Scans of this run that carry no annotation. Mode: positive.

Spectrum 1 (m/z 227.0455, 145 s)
204.0294	32
191.1059	32
186.9558	149
186.0184	502
181.9509	112
181.0133	67
163.9403	188
163.0026	999
150.0902	31
146.9609	35
144.9920	586
135.0074	87
128.9506	98
125.9863	68
116.9971	114
105.9347	29
102.9704	38
101.9864	36
98.9866	234
84.9598	469
83.0858	29
61.0401	42

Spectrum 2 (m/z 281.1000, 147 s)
281.1000	999
271.2144	94
268.8069	90
264.0906	149
253.9678	81
151.0758	74
109.1013	84
61.0401	79
53.0659	54

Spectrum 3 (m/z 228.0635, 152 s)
201.0102	103
186.9563	262
186.0184	569
181.9511	159
181.0132	50
163.9402	271
163.0025	999
158.9879	187
146.9615	62
144.9920	494
135.9455	43
135.0077	97
133.1013	54
128.9501	184
125.9864	39
116.9971	171
114.0664	53
102.9704	58
101.9862	97
98.9867	165
84.9597	509
55.9349	44

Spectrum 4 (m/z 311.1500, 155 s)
311.1454	999
293.1484	383
271.1521	263
269.1361	351
252.1415	117
251.1389	699
206.1176	432
205.1321	110
190.1230	85
188.1067	174
145.0628	129
116.0704	66
61.0404	82

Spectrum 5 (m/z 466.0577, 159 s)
408.7980	28
273.7498	27
272.3372	27
248.0044	116
247.0009	999
182.2111	28
167.0447	143
119.0022	28
61.0400	28

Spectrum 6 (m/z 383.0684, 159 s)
343.0765	521
342.0425	580
319.0263	849
318.0335	115
301.0188	272
300.0211	544
295.0139	340
282.0105	143
278.0087	102
277.0048	999
263.0231	93
258.9947	315
240.0080	97
236.0589	122
231.0529	84
221.9978	69
220.0288	71
213.0430	710
195.0331	338
126.0215	108
98.9865	137
61.0401	240

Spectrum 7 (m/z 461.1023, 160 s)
299.0291	44
285.0767	63
266.0450	178
243.0278	45
242.0450	57
226.0221	43
225.0192	879
146.0658	48
145.0623	999
99.0372	36
64.0163	29
61.0400	37
57.0264	26

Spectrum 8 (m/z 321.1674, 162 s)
321.1667	459
279.1193	26
279.0577	20
244.1000	295
233.0764	19
216.1054	70
187.0532	16
164.0373	27
162.0219	999
130.0582	18
130.0499	139
122.0271	35
120.9960	17
120.0112	23
116.0166	31
95.0854	28
84.0445	18
74.0968	30
74.0064	29

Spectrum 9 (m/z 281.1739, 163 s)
281.1747	124
126.0996	69
125.0960	999
61.0400	679

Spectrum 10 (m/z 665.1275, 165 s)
640.6743	41
463.0981	70
442.1169	59
441.1156	153
248.0036	141
247.0004	999
199.0214	79
167.0446	81
131.0631	33
73.8862	29

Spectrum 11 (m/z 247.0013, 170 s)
232.2269	45
218.9937	83
205.9622	55
205.1312	184
205.0255	95
204.0286	52
195.9771	102
186.0185	827
181.0130	176
177.9669	395
163.0025	999
144.9917	603
135.0075	66
124.0870	460
116.9972	72
102.9705	55
98.9865	87
90.9477	78
84.9598	310
83.0606	94
61.0401	410
53.8977	36

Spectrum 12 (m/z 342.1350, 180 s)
342.1360	122
257.1152	52
192.8426	55
186.0197	999
184.0041	76
164.0378	77
139.1118	94
122.0269	114
90.0079	50
89.0655	47
65.0124	58
61.0401	99

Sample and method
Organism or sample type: Rattus norvegicus
Mass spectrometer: Q Exactive
Preparation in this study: Thermo Q Exactive, C18 reversed-phase UHPLC, positive polarity LC-MS/MS, 5 uL injection.
Method: C18 RP-UHPLC, Q Exactive, positive mode
Material: urine
